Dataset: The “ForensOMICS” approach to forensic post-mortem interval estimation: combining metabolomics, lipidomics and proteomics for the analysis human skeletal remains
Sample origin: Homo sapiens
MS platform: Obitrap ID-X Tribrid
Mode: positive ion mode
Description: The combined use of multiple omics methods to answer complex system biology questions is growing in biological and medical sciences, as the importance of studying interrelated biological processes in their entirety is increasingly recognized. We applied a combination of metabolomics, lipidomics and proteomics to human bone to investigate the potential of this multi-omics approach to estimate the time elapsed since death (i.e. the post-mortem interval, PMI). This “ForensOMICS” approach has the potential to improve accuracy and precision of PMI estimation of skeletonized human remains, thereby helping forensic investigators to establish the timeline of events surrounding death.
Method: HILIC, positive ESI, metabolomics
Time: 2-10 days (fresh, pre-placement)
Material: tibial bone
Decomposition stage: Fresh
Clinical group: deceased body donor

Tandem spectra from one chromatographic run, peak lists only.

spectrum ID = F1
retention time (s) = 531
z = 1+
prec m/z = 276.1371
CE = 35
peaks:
56.0492,33;
69.0641,27;
72.0805,66;
74.0598,100;
124.0716,29;
129.1019,75;
200.0837,44;
212.1389,96;
276.1364,35

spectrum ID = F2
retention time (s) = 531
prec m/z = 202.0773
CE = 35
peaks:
69.9077,3;
73.9653,3;
90.0671,4;
150.9391,4;
157.8269,3;
202.0771,100

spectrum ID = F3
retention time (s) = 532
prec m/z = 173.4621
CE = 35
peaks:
51.3298,49;
53.1597,50;
66.8262,55;
109.7773,49;
147.3377,85;
147.3479,67;
147.3575,100;
147.3672,87;
147.3763,73;
173.4584,92

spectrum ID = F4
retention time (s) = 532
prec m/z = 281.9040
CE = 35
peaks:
58.8956,28;
75.0449,28;
87.0077,30;
87.0440,28;
90.9763,100;
114.8859,26;
120.0682,29;
276.3022,33

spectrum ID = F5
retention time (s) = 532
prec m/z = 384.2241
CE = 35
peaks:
70.0648,100;
86.0597,52;
117.0904,42;
155.0810,43;
171.0759,61;
301.0118,39;
316.1232,42;
339.2015,65;
380.8998,35;
384.2246,49

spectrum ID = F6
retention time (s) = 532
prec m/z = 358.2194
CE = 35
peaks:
65.0843,16;
72.0805,23;
115.0862,30;
177.2297,19;
281.1440,17;
358.2197,100

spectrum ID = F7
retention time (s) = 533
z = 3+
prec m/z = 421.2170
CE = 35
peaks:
158.9629,5;
173.4637,10;
216.9215,9;
226.9502,8;
322.1477,6;
421.2163,100;
555.9924,3;
558.8239,3;
743.3480,3;
1051.1069,3

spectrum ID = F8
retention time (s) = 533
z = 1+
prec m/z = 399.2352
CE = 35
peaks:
70.0647,100;
108.0295,37;
129.1017,83;
129.1656,33;
142.8282,34;
156.8364,34;
200.1017,32;
229.1539,41;
272.1863,35;
298.7612,35

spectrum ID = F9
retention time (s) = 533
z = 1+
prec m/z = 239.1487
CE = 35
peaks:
73.0282,68;
129.1016,100;
167.8896,71;
179.2113,72;
224.7666,67

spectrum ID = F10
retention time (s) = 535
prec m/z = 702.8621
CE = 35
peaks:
90.9763,42;
158.9635,38;
226.9508,100;
294.9380,9;
362.9256,44;
430.9128,22

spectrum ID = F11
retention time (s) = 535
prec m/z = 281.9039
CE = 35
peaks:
58.0087,28;
63.0835,27;
90.9763,63;
97.9970,27;
150.0770,100

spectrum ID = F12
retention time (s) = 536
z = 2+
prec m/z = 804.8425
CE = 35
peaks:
158.9635,25;
173.4574,23;
226.9508,100;
362.9258,34;
430.9132,44;
498.9005,15;
566.8874,16;
634.8759,13;
702.8633,16;
770.8500,10

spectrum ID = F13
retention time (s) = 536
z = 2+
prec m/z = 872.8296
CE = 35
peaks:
158.9635,26;
173.4639,27;
226.9509,100;
362.9261,41;
430.9135,46;
498.9004,13;
566.8868,14;
634.8752,12;
702.8631,18;
770.8506,17

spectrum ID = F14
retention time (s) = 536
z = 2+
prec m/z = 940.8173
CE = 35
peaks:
158.9635,29;
226.9509,100;
362.9259,48;
430.9134,49;
498.9008,17;
566.8881,19;
634.8743,15;
702.8640,13;
770.8506,15;
838.8370,14

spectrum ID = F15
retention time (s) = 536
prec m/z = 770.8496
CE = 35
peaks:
90.9763,24;
158.9635,36;
226.9508,100;
294.9381,5;
362.9255,38;
430.9128,34;
498.8997,5

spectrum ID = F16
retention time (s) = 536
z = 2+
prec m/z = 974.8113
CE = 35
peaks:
158.9635,23;
226.9508,100;
294.9382,6;
362.9258,38;
430.9130,57;
498.9001,24;
566.8867,33;
634.8736,19;
702.8614,14;
770.8483,6

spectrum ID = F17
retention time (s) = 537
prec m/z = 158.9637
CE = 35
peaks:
90.9762,100

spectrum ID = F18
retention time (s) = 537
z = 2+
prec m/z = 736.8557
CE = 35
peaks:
158.9634,29;
173.4637,4;
226.9508,100;
362.9258,35;
430.9131,38;
498.9010,16;
566.8884,12;
634.8736,9;
702.8624,9;
770.8471,5

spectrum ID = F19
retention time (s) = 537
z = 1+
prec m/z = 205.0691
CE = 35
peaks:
54.0777,11;
63.5067,12;
87.3984,12;
102.6636,11;
127.1224,12;
143.5088,13;
155.2362,13;
173.4621,100;
181.6853,13;
205.0691,66

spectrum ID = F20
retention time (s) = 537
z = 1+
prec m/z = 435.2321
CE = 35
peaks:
67.0492,2;
118.0025,2;
199.0123,3;
257.0860,2;
279.1412,4;
336.1631,4;
349.2734,2;
390.2106,4;
417.2209,4;
435.2315,100

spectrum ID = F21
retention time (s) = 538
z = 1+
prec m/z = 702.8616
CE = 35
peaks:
90.9763,43;
158.9635,43;
226.9509,100;
294.9380,9;
362.9257,49;
430.9128,24

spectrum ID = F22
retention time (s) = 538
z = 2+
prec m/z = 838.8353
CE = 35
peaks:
158.9636,29;
226.9509,100;
294.9381,6;
362.9258,38;
430.9130,66;
498.9002,20;
566.8865,21;
634.8736,8;
702.8608,6;
770.8487,4

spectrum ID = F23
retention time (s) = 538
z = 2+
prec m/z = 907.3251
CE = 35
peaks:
158.9635,22;
226.9508,100;
227.9542,5;
294.9379,6;
362.9256,38;
430.9128,49;
498.8997,23;
566.8864,19;
634.8740,9;
702.8608,7

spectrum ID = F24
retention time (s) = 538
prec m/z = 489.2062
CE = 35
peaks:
80.9476,2;
90.9763,3;
216.9223,3;
307.1357,3;
319.1737,5;
333.1529,10;
347.1324,16;
390.1749,15;
404.1901,7;
489.2056,100

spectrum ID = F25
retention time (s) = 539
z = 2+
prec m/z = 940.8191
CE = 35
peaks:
158.9636,24;
173.4568,14;
226.9510,100;
362.9258,40;
430.9128,50;
498.8997,15;
566.8861,18;
634.8730,14;
702.8598,14;
770.8462,13

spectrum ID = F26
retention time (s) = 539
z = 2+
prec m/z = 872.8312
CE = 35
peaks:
158.9635,27;
173.4610,22;
226.9508,100;
362.9255,41;
430.9127,45;
498.8995,15;
566.8862,16;
702.8599,20;
770.8465,15;
838.8314,15

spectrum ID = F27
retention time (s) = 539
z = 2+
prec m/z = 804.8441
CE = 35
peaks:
158.9634,29;
173.4596,9;
226.9509,100;
362.9259,41;
430.9134,41;
498.9009,10;
566.8870,14;
634.8745,12;
702.8620,12;
770.8488,8

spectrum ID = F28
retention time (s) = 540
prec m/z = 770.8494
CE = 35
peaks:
90.9763,24;
158.9635,42;
226.9508,100;
294.9381,5;
362.9255,45;
430.9128,41;
498.9002,5

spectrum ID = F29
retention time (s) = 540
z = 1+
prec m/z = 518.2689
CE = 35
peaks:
78.8957,3;
153.8421,2;
164.1411,2;
190.0634,2;
194.7989,2;
205.7914,2;
221.0645,3;
223.0078,3;
351.7143,2;
518.2685,100

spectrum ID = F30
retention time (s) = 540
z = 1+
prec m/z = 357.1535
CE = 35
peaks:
68.0466,8;
90.9763,13;
105.0374,11;
114.1354,8;
123.9883,8;
220.9335,11;
266.0971,9;
293.1584,13;
295.9538,9;
357.1533,100
